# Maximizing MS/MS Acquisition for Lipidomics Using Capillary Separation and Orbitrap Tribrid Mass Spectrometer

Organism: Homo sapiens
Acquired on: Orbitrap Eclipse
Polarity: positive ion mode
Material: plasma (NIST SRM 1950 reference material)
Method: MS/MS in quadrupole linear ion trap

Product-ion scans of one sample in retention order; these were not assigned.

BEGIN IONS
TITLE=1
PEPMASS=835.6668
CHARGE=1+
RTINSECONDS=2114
184.0571 999
652.6260 536
776.6210 290
185.1810 140
86.1041 120
146.8940 53
630.6540 28
125.0670 25
END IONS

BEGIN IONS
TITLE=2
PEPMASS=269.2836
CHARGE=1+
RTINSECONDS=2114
98.9660 999
54.9260 340
57.0160 131
68.9700 80
81.0790 68
83.0260 55
97.1131 52
123.0991 49
213.1820 42
71.0100 40
125.1350 35
85.0270 35
95.0470 35
209.1730 32
END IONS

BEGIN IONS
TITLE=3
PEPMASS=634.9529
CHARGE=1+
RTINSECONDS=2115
265.3200 999
264.2820 746
266.2940 389
468.8900 244
510.9420 244
552.9431 220
384.7921 219
426.7040 189
283.2491 154
356.7450 133
441.7891 125
253.2941 123
616.6470 116
525.9720 104
END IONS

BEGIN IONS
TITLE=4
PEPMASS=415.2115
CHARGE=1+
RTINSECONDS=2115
119.0991 999
120.1070 545
345.9380 131
72.9831 61
216.1290 40
90.9960 40
344.8161 38
74.0440 36
129.0700 35
201.9721 22
101.0190 21
END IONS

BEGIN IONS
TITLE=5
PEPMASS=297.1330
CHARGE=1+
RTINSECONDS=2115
226.9820 999
72.9810 291
91.0930 287
225.0980 278
283.0420 252
54.9291 248
57.0420 189
225.9990 146
69.0260 128
81.0851 121
71.0210 121
93.1140 116
279.1691 103
111.0411 102
END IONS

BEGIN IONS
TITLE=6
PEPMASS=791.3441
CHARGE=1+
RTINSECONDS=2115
184.1160 999
315.2070 147
314.3110 142
775.4990 63
775.1340 51
651.5400 40
733.4940 39
124.9891 30
609.6410 29
85.9920 22
END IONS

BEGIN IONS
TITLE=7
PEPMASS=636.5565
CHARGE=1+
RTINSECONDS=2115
264.2880 999
339.3531 606
337.3190 383
601.5330 367
618.7020 237
265.1980 209
470.7600 200
511.8411 152
282.3500 109
428.6860 109
484.7961 102
554.9530 101
250.1841 93
266.2540 91
END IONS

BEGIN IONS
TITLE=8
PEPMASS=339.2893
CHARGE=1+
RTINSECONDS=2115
97.0750 999
68.9301 774
57.0030 742
304.3311 545
111.0611 512
71.1000 493
322.3840 486
81.0260 480
283.1570 479
135.1030 365
109.1401 344
125.0971 342
98.1080 332
85.1210 322
END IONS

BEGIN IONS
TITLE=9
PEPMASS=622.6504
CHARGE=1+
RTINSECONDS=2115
605.6960 999
282.2510 892
283.2491 707
514.7980 190
264.2800 174
265.2391 146
269.2130 134
541.9091 134
355.3451 120
354.3081 114
471.7861 111
95.0230 103
301.3340 79
499.4370 78
END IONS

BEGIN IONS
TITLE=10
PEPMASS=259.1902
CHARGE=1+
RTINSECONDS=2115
122.9630 999
129.0600 483
147.0950 453
199.0560 401
101.0620 399
95.1170 380
83.0820 364
56.9470 350
54.9600 346
157.0930 324
110.9910 321
175.1260 291
241.1860 283
213.1670 268
END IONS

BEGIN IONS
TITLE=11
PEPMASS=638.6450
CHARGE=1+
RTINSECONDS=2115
620.7141 999
339.2690 645
284.2370 559
603.5140 425
302.2810 343
266.2310 212
288.3360 133
354.3160 110
270.2940 106
602.7350 89
265.3110 88
341.2420 71
95.1011 69
621.3820 59
END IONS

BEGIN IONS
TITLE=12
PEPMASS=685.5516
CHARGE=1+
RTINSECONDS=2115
570.4830 999
412.3550 480
411.3231 317
317.0790 239
552.4700 206
359.0380 115
71.0190 101
355.9971 83
184.1050 82
440.6810 80
429.9791 72
571.0270 68
359.9660 68
384.4740 64
END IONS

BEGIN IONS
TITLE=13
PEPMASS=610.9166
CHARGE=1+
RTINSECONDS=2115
356.0731 999
355.0540 531
238.9840 362
510.9340 256
468.8800 250
514.8101 230
426.8150 227
384.9460 213
419.9590 194
356.6630 160
72.9550 154
222.2131 149
221.1180 134
416.0940 128
END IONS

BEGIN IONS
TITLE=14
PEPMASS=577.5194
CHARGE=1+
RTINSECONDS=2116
95.0731 999
82.9621 713
71.0000 515
81.1030 464
69.0790 427
97.0530 422
109.1410 417
265.2440 374
85.0760 341
123.1661 339
239.1630 314
67.0431 255
111.0011 243
135.0370 200
END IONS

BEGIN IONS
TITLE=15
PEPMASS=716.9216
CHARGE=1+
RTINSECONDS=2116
511.9341 999
579.9321 888
427.8860 848
469.8221 619
543.8721 473
607.0220 467
426.8370 466
385.6740 438
442.8210 391
510.8660 364
468.8200 336
484.6630 304
386.0510 299
515.8150 269
END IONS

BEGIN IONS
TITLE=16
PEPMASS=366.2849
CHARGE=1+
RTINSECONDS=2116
101.0210 999
83.0420 913
284.2000 523
59.0420 503
97.0651 424
87.9820 418
331.2161 392
285.2990 385
349.3620 370
95.0990 331
69.0721 316
320.2661 314
111.1070 303
348.1830 286
END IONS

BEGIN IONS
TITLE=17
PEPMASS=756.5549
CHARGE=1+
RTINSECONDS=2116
184.0461 999
185.0410 275
186.0780 130
570.5850 60
86.0191 35
END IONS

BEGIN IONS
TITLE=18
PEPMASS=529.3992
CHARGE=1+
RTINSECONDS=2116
184.0551 999
529.3920 607
511.3720 163
102.0841 152
86.0350 55
103.0481 29
417.3060 22
184.8151 21
END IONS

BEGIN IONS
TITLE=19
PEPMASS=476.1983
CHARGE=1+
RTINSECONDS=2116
142.1091 999
372.1000 460
241.0930 417
148.9820 412
221.9140 411
298.1301 307
227.0520 300
87.9781 280
240.0940 268
225.1700 263
223.1221 252
302.0020 240
224.0110 239
226.1200 239
END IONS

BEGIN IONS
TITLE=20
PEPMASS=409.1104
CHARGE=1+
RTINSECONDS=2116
270.9740 999
229.0350 900
109.1280 170
56.9880 111
349.1170 111
391.1720 103
101.0030 103
96.9770 99
71.0250 87
331.0891 87
352.8170 85
183.9580 78
202.1691 75
54.9170 70
END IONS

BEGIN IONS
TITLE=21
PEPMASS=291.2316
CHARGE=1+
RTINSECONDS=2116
121.0490 999
56.9170 575
197.0201 448
273.1850 365
105.0490 295
149.1571 248
58.8990 244
109.1320 199
123.0590 184
135.1230 182
231.1561 162
137.0520 154
69.0200 149
178.8810 133
END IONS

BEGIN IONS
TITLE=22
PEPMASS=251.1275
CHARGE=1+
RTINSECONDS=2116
58.9100 999
98.9991 305
148.9861 290
233.0101 158
56.9071 142
95.0900 119
152.9851 99
119.9741 77
121.0220 68
123.1560 55
191.0640 47
104.9560 47
195.1710 41
97.0510 37
END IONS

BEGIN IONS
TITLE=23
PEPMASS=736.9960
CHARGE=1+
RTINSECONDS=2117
463.3260 999
575.5311 675
439.3751 594
437.4010 433
658.8640 237
491.3330 210
426.7590 163
547.6900 139
468.8521 136
519.4620 132
603.5800 131
81.0580 130
465.4600 119
659.3260 116
END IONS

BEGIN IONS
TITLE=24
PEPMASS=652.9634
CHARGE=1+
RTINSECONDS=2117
555.8510 999
513.9730 466
504.6730 423
359.8420 363
531.7800 351
529.0870 318
429.7570 277
486.7191 250
532.1381 250
487.0830 246
505.3371 245
387.0090 221
486.0340 206
587.9580 202
END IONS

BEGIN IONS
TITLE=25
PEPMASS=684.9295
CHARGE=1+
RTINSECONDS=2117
411.4010 999
551.5360 547
467.4320 260
359.8260 256
439.4231 244
429.0830 222
356.0441 218
430.0951 153
518.7961 121
167.0140 105
91.1021 99
358.7770 98
95.0540 92
552.9290 90
END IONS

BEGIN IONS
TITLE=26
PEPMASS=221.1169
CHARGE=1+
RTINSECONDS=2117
91.0340 999
73.0011 954
92.0011 561
73.9520 557
162.1000 174
180.1291 172
166.0150 145
95.0280 132
86.9800 126
137.9730 126
96.0341 125
194.0970 80
143.9440 54
106.0871 48
END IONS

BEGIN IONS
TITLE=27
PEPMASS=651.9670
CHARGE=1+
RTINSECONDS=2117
264.1630 999
265.2721 689
551.9470 199
633.7310 175
282.2310 137
283.2430 122
509.9710 86
524.9191 86
252.2350 70
253.3070 68
425.9510 62
468.0041 58
615.6910 54
467.6850 51
END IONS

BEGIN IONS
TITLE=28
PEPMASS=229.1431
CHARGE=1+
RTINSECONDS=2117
100.0571 999
69.1011 165
114.0480 101
107.9871 92
54.9411 81
115.1140 73
83.0411 57
151.1111 56
95.0250 42
56.9520 35
73.0600 34
105.1410 31
109.0721 24
173.1590 23
END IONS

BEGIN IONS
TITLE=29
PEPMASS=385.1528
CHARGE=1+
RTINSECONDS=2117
227.0380 999
225.0251 813
240.9570 689
301.0650 449
239.0500 422
223.0860 420
226.0170 337
149.0540 320
73.0510 259
167.0541 238
297.0750 229
91.0071 190
359.1180 190
245.9341 189
END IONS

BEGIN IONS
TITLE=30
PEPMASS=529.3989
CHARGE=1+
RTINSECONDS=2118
184.0361 999
104.0891 737
369.2770 250
185.1080 194
512.3441 180
512.8391 56
311.9950 44
513.2370 42
341.1490 39
124.8690 35
86.1141 35
385.0390 34
127.0911 33
301.2500 32
END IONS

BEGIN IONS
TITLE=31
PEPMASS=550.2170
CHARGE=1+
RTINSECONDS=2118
384.8401 999
426.7760 575
356.7150 346
468.7630 213
469.1270 163
510.9500 160
240.1210 72
222.0770 71
227.0150 67
221.0571 65
497.2540 61
239.0530 54
242.0430 51
441.2150 49
END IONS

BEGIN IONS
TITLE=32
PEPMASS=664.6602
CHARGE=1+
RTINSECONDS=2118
496.2680 999
552.3851 813
608.4750 450
495.3540 393
540.9031 202
513.7971 198
498.8391 192
551.3151 188
264.2491 153
456.7660 130
646.6780 114
414.7570 99
471.7040 95
439.2050 93
END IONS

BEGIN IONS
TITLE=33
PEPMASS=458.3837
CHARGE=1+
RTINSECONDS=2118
127.0490 999
203.0901 563
180.9161 317
109.1090 236
88.0190 220
152.9690 134
199.0551 128
283.0910 118
440.4211 115
145.1541 113
387.3511 111
345.4131 103
114.0461 90
402.0430 85
END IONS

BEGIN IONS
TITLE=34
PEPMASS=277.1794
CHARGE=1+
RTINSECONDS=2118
57.0060 999
60.0521 805
260.1830 753
221.9170 718
235.9450 712
218.1020 589
176.1810 575
221.0810 545
222.2400 529
232.0460 409
84.0230 362
162.0120 362
81.0130 361
177.1951 345
END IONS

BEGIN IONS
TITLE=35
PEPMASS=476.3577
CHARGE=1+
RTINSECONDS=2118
238.9860 999
225.0540 834
299.0370 748
369.0700 704
221.1660 612
295.1270 598
148.9910 431
166.9691 408
381.2570 153
281.1000 131
313.0830 124
226.9801 117
72.9420 113
355.1010 105
END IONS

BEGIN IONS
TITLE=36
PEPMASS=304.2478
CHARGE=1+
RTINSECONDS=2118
68.9621 999
99.0551 514
113.0481 500
286.1320 198
215.0751 198
81.0260 179
83.0291 175
56.9530 144
95.1200 118
92.9791 112
134.9370 111
73.0990 107
147.1570 101
201.9941 88
END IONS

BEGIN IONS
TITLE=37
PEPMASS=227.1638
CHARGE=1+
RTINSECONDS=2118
54.9940 999
83.0591 492
73.0270 187
100.1230 67
209.0610 39
94.9920 39
69.0260 35
56.9750 35
109.1170 30
121.0461 28
107.0610 25
123.0190 24
END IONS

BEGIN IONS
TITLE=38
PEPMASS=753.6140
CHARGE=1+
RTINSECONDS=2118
184.0310 999
185.0290 265
186.0750 116
570.5980 65
86.1111 33
125.0090 22
END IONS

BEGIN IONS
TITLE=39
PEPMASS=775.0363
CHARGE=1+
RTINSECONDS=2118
315.3330 999
314.2380 329
509.9350 296
467.8280 277
715.0500 260
541.8771 222
383.7530 216
425.9040 187
184.2070 183
577.9841 152
482.8231 139
513.7590 112
563.9190 98
604.9650 83
END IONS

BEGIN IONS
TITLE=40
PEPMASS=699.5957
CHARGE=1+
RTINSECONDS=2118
104.9790 999
85.1180 337
429.2950 313
239.0950 247
71.0531 207
220.9901 185
225.0390 182
97.1340 177
72.9130 175
149.0490 132
239.9391 110
68.9941 105
111.0861 101
83.0500 93
END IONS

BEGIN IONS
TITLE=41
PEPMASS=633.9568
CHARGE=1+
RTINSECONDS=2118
264.3020 999
265.2981 873
282.2881 148
283.2780 113
252.2141 107
253.3031 90
383.7700 83
509.8850 77
551.9910 72
615.6810 67
425.8260 62
524.9940 54
468.0980 50
467.7500 46
END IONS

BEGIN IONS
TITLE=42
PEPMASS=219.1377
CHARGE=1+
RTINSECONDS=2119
100.0691 999
155.9670 356
111.0390 233
112.0300 217
173.9790 193
100.9750 123
82.9830 121
84.0780 117
54.9901 105
155.0580 72
175.0060 61
128.9680 60
190.0810 50
130.0340 48
END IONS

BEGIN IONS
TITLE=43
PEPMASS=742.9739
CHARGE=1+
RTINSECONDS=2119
184.0930 999
619.9240 875
537.8541 779
495.7560 477
510.7551 459
742.9630 419
411.6610 268
411.9910 246
426.9000 210
524.8040 166
577.8380 158
453.7321 155
454.1750 149
468.8190 143
END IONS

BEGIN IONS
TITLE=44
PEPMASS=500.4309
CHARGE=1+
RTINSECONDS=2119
73.9871 999
203.1920 116
185.1131 64
58.9811 54
117.1051 46
111.1050 34
444.3360 32
440.3690 30
465.2850 26
55.9721 26
85.0790 23
445.1181 23
109.0790 21
123.1231 20
END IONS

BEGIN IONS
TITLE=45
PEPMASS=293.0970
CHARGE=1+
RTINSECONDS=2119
123.0740 999
101.0400 506
197.0631 199
149.0090 185
275.0970 77
251.0771 77
59.0510 73
56.9710 71
233.2601 59
237.0891 50
71.0040 49
194.8850 47
121.0900 41
111.0770 39
END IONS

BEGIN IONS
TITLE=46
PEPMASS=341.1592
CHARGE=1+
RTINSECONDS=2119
99.0540 999
73.0140 659
91.0461 601
325.0280 208
54.8940 123
57.0140 117
85.0730 94
71.0330 86
83.0780 70
81.0500 58
95.0600 49
323.1750 46
97.1230 46
285.2780 44
END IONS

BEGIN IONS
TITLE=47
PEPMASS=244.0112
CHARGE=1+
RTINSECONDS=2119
83.0971 999
54.9761 874
72.9860 283
216.0140 174
159.9380 164
226.1620 67
111.8430 56
95.1201 56
187.9930 53
56.9040 44
184.0501 42
81.0610 39
157.9830 36
114.0381 35
END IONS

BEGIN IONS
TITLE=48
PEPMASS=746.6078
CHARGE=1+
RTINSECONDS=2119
184.0090 999
185.1460 192
623.5800 102
287.2970 91
146.9410 44
601.4700 35
86.0390 34
606.6801 25
286.3020 24
END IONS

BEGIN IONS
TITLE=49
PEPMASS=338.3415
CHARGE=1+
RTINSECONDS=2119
56.9660 999
100.0440 995
83.0871 746
276.7700 553
210.1180 520
322.2510 461
249.0450 433
193.0780 430
326.2630 419
85.0171 393
121.1200 371
209.1020 356
182.1910 354
109.0691 342
END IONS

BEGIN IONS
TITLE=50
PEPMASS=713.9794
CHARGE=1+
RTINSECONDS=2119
508.8760 999
424.8510 952
382.8030 822
604.0190 545
466.8510 541
576.9510 521
439.6931 432
354.7281 411
540.8990 316
512.9050 254
481.7731 222
423.7601 179
695.8740 139
398.0181 131
END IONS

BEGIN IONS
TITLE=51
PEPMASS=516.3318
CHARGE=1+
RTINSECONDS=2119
119.1081 999
355.2520 598
327.2241 539
85.1140 458
135.0630 157
499.4821 150
498.0831 140
127.0500 126
128.9691 119
498.5431 99
415.3280 88
457.1971 87
414.1831 87
123.0430 79
END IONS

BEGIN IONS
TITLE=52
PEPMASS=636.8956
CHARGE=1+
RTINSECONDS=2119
264.2200 999
471.8971 917
429.7071 706
265.3190 675
385.6720 584
401.6840 551
555.9870 550
514.2120 506
485.7840 492
499.7240 371
444.7060 365
283.1970 357
513.8491 349
539.8780 349
END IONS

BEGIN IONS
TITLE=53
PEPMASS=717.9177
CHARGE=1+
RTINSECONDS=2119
512.9380 999
184.1241 892
470.8311 738
386.9100 639
485.7990 590
580.9250 564
523.9200 504
428.7520 502
607.9780 377
427.7040 326
358.6940 309
384.7230 308
565.8330 283
468.7840 256
END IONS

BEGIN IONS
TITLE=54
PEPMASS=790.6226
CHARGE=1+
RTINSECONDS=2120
184.0750 999
185.0630 262
186.0580 129
86.0991 58
607.4600 43
731.5601 38
END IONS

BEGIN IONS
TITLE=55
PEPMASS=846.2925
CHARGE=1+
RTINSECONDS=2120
239.0311 999
225.0190 853
221.1290 765
299.0160 659
295.0601 603
286.1381 247
369.0780 246
166.9080 205
184.0310 204
149.1191 166
787.5360 132
72.9531 126
313.1310 122
354.8820 95
END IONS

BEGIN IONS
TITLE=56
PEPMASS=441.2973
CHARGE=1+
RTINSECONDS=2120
98.9721 999
352.1541 283
158.9680 147
381.3981 146
315.1140 126
265.1941 101
181.0950 98
381.0710 97
385.0340 81
111.1381 78
95.0290 75
341.3050 67
97.0701 53
83.1150 52
END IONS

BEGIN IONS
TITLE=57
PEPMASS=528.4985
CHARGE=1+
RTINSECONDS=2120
102.1231 999
184.0360 165
84.9770 86
510.3311 57
89.0570 41
100.1131 37
73.8960 21
56.9950 21
END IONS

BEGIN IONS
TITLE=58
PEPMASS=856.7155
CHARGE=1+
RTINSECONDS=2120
184.0271 999
673.6110 124
773.5990 40
797.4360 37
651.7300 23
END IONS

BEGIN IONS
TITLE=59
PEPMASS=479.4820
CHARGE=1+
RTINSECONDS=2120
95.1240 999
219.1930 944
148.9420 914
56.9710 912
97.0851 898
224.0780 847
371.9510 823
68.9771 821
224.9830 811
205.1830 804
237.1460 802
71.0760 789
83.0710 749
302.0450 727
END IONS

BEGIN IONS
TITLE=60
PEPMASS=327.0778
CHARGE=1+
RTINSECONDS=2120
239.0930 999
221.1440 702
224.9800 363
98.9520 224
57.0220 118
73.0040 102
91.0820 101
252.0961 85
233.1010 54
233.9160 53
85.0621 50
228.0740 47
89.9600 44
68.9900 43
END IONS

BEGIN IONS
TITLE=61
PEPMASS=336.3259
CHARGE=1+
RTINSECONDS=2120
81.0500 999
95.0810 823
97.0481 729
66.9841 619
151.0951 609
301.3520 516
111.0700 504
123.1440 502
82.9480 462
319.3530 444
318.2010 435
56.9430 420
276.2620 418
70.9961 414
END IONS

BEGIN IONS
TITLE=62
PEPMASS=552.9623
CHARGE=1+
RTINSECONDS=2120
384.7420 999
426.7870 679
468.8660 370
356.6940 300
510.9590 195
239.0961 51
383.7540 39
221.1590 39
225.0541 37
239.9771 34
497.2681 31
242.0090 27
222.1680 25
226.0840 24
END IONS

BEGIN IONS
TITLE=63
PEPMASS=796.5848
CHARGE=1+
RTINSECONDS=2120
184.0051 999
184.9480 120
635.6431 92
262.3140 41
575.4930 28
739.4190 25
525.3960 23
413.3721 22
264.2240 21
125.0431 21
553.5320 20
END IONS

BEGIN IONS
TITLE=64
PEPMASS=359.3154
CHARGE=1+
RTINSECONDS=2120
99.0620 999
100.0971 412
57.0021 276
270.0220 238
341.1591 225
177.1190 154
71.0540 148
95.0871 129
85.0901 124
81.0580 115
109.0871 101
97.1310 96
72.9720 91
55.0470 83
END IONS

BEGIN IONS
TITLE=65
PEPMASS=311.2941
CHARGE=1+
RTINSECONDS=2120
238.9940 999
221.0540 755
225.0760 378
73.0460 193
91.0660 179
56.9740 143
69.0220 98
71.0450 67
95.0540 46
293.1570 45
227.2090 44
111.0070 41
82.9830 39
123.0331 36
END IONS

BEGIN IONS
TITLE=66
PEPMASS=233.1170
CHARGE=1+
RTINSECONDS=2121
56.9680 999
178.0380 442
215.0770 436
95.0131 384
135.1181 383
191.0090 377
58.9861 366
176.9180 357
121.0561 351
144.9671 334
69.0370 296
107.1471 268
81.0651 256
104.9381 244
END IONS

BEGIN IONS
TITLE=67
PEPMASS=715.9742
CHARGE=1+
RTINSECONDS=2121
384.7550 999
510.9630 945
426.8150 894
606.0151 660
468.8441 657
578.9581 652
483.8090 469
356.8051 328
514.7430 322
543.0391 322
441.7631 320
399.7520 313
591.9390 277
564.7891 213
END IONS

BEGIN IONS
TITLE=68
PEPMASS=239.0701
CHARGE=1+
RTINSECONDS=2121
221.0760 999
91.1190 511
57.0211 374
72.9720 365
104.9410 309
89.0521 257
109.0260 172
165.1170 152
81.0131 145
123.0141 145
95.0530 128
68.9630 122
179.0710 118
133.0741 118
END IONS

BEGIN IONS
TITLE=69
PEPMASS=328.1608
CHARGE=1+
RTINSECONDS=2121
239.1131 999
221.1050 754
224.9361 399
98.9090 121
234.0471 93
57.0090 90
111.0330 88
73.0170 78
275.0610 66
91.0041 62
251.9821 54
229.1311 53
85.0921 51
153.0370 50
END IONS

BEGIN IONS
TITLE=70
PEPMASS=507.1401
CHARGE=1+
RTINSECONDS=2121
123.1430 999
381.9970 741
122.8380 683
411.9880 604
423.8100 536
123.9700 360
465.8711 305
104.1321 295
353.9751 248
210.0900 242
426.2090 171
367.1310 168
367.8020 146
468.9631 145
END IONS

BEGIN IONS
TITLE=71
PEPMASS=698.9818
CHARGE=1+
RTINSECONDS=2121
221.1281 999
239.1000 843
240.1050 796
295.1760 737
149.0511 678
300.1080 599
299.0481 557
634.9940 509
225.2790 462
224.9310 459
370.0150 436
226.0000 430
296.0021 301
222.1340 257
END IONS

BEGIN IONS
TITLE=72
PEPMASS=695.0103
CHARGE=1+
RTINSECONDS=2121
239.0090 999
221.0950 672
225.1140 606
299.0221 550
295.2160 537
369.1620 407
166.9491 296
148.9780 263
555.8920 157
355.0790 89
280.9970 80
587.9421 70
90.9640 67
73.0720 66
END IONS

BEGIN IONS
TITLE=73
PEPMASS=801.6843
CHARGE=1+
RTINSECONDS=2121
184.0290 999
185.0951 127
146.9780 29
186.1250 28
185.7970 27
575.4450 25
620.2280 22
END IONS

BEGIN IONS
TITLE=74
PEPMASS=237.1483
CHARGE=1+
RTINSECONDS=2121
57.0071 999
58.9381 930
180.9920 847
220.0700 795
69.0161 717
94.9990 698
80.9550 622
149.0100 596
135.1650 577
83.0270 540
191.1060 502
177.0630 473
107.1270 467
121.1380 430
END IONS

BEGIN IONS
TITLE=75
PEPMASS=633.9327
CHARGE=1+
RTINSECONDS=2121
264.2440 999
265.2350 754
282.3210 143
552.0520 111
283.3180 109
252.2700 95
253.2800 87
467.8080 69
425.7950 52
524.9500 52
482.8631 52
615.5610 48
510.1100 41
398.7980 39
END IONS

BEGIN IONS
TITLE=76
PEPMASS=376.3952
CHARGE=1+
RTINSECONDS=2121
341.3020 999
147.0831 823
99.0280 610
109.0141 556
175.1200 478
170.9680 474
97.0751 420
81.0590 364
105.0260 334
107.0381 331
71.0430 314
214.9890 307
56.9870 304
271.2280 288
END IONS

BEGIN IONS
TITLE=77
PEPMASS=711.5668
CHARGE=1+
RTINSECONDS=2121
570.5040 999
438.4181 307
412.2590 241
437.4770 234
411.2420 150
507.1111 119
578.4490 112
464.7790 111
411.6841 99
137.1190 92
578.8530 88
70.9390 75
422.7260 73
95.0001 69
END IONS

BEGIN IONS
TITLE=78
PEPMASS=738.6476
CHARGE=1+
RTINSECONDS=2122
184.0330 999
185.0130 326
599.6190 266
535.9720 210
617.8320 136
409.7130 130
508.9310 124
451.6870 116
508.6180 106
684.5480 100
186.1430 99
511.2870 94
493.7701 91
522.9510 85
END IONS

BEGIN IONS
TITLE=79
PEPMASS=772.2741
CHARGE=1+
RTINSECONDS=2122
315.3361 999
509.9710 928
467.8980 559
425.8460 539
314.3260 517
714.9990 501
592.5831 497
513.8240 496
578.0350 481
541.9661 481
605.1190 461
146.9360 365
184.0840 300
716.5590 266
END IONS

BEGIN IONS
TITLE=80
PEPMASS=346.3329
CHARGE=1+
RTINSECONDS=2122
99.0300 999
87.0720 439
81.0400 421
95.0100 400
327.9720 368
83.0220 321
121.0000 281
317.9500 263
135.1030 249
149.1260 247
69.0720 232
70.9981 212
102.1090 209
55.0321 206
END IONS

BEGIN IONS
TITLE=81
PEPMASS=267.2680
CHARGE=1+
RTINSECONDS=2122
95.0210 999
109.0070 867
123.0831 854
97.0611 763
151.0050 722
149.0330 719
98.9690 705
54.9481 678
71.0810 671
147.0650 641
225.1221 637
165.0860 624
249.1230 581
68.9150 564
END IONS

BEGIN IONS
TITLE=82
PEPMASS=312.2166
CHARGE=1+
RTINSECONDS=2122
57.0550 999
240.0670 986
222.0880 653
249.1900 648
221.0880 507
239.0170 437
267.2040 363
225.0570 293
72.9950 256
165.0381 239
91.0390 232
225.9400 207
149.0210 188
151.0901 163
END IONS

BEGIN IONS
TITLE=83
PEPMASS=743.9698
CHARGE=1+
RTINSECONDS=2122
538.9200 999
620.8550 889
511.8160 731
454.8460 421
412.7700 351
496.8751 345
469.7910 222
427.7170 198
525.8221 193
184.0840 145
468.9410 131
384.6830 127
578.8440 127
483.9470 112
END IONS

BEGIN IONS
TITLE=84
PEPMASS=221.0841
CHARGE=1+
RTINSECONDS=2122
148.9910 999
90.9420 239
73.0321 203
209.0101 88
93.0290 83
75.0560 80
177.0500 70
121.0870 67
57.0240 63
91.9931 38
69.0581 34
163.0850 32
94.9681 30
139.0870 29
END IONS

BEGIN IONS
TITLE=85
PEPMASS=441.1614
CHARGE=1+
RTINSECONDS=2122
99.0451 999
352.0860 290
381.2391 176
356.6640 163
159.0520 129
398.8270 105
265.2471 88
111.1090 87
370.9230 80
385.0800 76
56.8891 75
109.0800 73
341.1841 67
81.0380 67
END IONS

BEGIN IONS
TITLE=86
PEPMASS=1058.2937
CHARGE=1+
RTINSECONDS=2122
357.0551 999
299.0880 830
300.1100 653
301.0461 651
359.0790 631
355.0170 529
149.0790 489
239.0831 464
356.1160 464
225.0591 450
358.0521 422
359.9370 361
226.0821 310
220.9511 276
END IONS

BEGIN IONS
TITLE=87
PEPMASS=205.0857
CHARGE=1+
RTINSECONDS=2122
177.9690 999
150.0040 780
149.0911 627
122.0240 540
124.0571 499
164.9990 479
119.1480 460
188.0090 394
160.0201 388
161.9541 371
92.9221 322
136.0870 306
164.0740 293
104.9641 288
END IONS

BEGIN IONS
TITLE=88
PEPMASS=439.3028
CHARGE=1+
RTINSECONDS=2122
383.1070 999
327.0390 885
56.9790 135
379.3280 132
133.0450 39
102.1350 38
95.1310 37
345.1051 35
70.9530 25
120.9980 25
217.0371 23
421.2620 23
END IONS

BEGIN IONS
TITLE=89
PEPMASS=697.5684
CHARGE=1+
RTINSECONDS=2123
585.4490 999
641.5690 429
697.5740 372
529.3650 224
514.4760 87
568.3920 30
586.0540 28
528.9180 26
147.8980 25
634.2670 24
662.6480 24
551.5031 23
638.5170 23
132.9501 22
END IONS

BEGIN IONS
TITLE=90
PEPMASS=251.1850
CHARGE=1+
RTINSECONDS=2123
196.0531 999
56.9521 953
58.9120 880
234.0851 863
101.1221 488
224.1090 417
234.9531 415
149.9550 372
149.0551 350
98.9680 304
60.0000 273
83.0571 250
191.2230 200
227.9250 199
END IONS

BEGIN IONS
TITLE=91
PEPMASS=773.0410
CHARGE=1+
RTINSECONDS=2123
239.1561 999
184.0001 908
299.0490 727
240.0880 714
225.0850 689
221.0520 656
712.9640 603
369.0751 588
507.8521 583
294.9340 573
575.9250 498
370.1110 439
238.8281 415
423.9280 404
END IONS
